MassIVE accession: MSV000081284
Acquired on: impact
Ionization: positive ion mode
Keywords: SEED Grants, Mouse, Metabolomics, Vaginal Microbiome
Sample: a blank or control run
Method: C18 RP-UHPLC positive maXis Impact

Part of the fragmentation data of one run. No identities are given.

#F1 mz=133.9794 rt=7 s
133.9798	100
103.9980	29
124.9732	27
115.9687	18
116.9298	18
96.9959	17

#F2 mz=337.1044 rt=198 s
294.9168	100
312.9299	67
308.9076	28
276.9060	20
290.9029	20
296.9158	12
297.8919	10
314.9254	10
269.9216	10
278.9088	8
331.2131	8
288.8968	7
295.9177	7
277.9066	7

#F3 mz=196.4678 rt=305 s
174.9821	100
156.9680	21
135.0425	19
192.9835	19
138.9625	17
107.0508	15
176.9784	9
175.9834	8
84.9606	7
172.9683	5
140.9582	5
170.9650	5

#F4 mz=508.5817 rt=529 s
508.5797	100
342.8809	4

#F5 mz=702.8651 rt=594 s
226.9504	100
158.9645	26
362.9260	12
90.9779	10
430.9117	5
294.9427	4
227.9499	3
252.8759	3

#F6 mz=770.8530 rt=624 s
226.9509	100
362.9235	25
158.9642	16
430.9164	9
294.9393	8
90.9770	7
197.9718	2
227.9574	2

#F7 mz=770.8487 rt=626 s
226.9505	100
158.9613	17
430.9111	17
362.9260	16
227.9540	5
294.9389	5
265.9601	5
90.9761	5
498.9048	4
226.9114	3
228.9573	3
430.8609	2

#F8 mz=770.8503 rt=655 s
226.9508	100
362.9263	23
158.9637	16
430.9146	11
294.9382	6
265.9633	4
90.9769	4
498.9015	2

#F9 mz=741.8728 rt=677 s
265.9627	100
226.9507	74
158.9627	28
401.9364	21
129.9881	17
90.9769	16
197.9759	13
469.9251	8
333.9515	8
362.9229	8
470.9304	5
266.9558	5

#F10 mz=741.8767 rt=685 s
265.9618	100
226.9513	94
158.9630	18
362.9278	17
90.9765	15
129.9864	15
401.9398	14
197.9749	13
333.9519	10
469.9218	9
402.9322	6
294.9383	5
488.8091	5

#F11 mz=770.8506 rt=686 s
226.9505	100
158.9641	23
362.9252	19
430.9128	11
90.9771	8
294.9397	5
265.9622	4
227.9531	4
363.9279	2

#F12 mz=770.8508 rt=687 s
226.9510	100
158.9636	19
362.9248	19
430.9126	10
294.9373	8
265.9610	5
90.9772	5
227.9556	3
228.9532	2

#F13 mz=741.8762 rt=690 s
265.9609	100
226.9513	99
158.9629	24
129.9880	24
362.9293	19
90.9779	18
197.9739	10
401.9389	9
266.9630	8
333.9497	8
294.9345	8
198.9566	5
268.9596	4
430.9047	4

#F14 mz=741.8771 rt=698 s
265.9621	100
226.9501	74
158.9634	30
129.9869	23
197.9767	17
401.9356	15
362.9255	12
90.9778	9
469.9243	8
227.9576	6
430.9094	6
333.9458	5
268.9563	4

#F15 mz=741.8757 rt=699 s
265.9615	100
226.9511	87
158.9631	25
129.9875	23
362.9273	11
90.9761	9
197.9743	9
294.9411	8
401.9413	6
430.9082	6
333.9505	4
266.9647	3
352.8264	3
200.9495	3

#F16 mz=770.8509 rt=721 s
226.9501	100
362.9261	21
158.9641	15
430.9148	14
294.9395	9
90.9746	4
227.9529	3
265.9619	3
363.9302	2
129.9881	2

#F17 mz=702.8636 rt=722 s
226.9509	100
158.9633	24
362.9255	11
90.9769	6
430.9107	5
294.9352	4
227.9518	3

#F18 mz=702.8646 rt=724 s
226.9512	100
158.9640	25
362.9261	14
90.9766	8
430.9123	4
294.9385	4
227.9556	3

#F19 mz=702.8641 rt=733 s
226.9507	100
158.9639	26
362.9271	12
90.9772	6
430.9147	5
288.9223	5
294.9366	4
227.9528	3
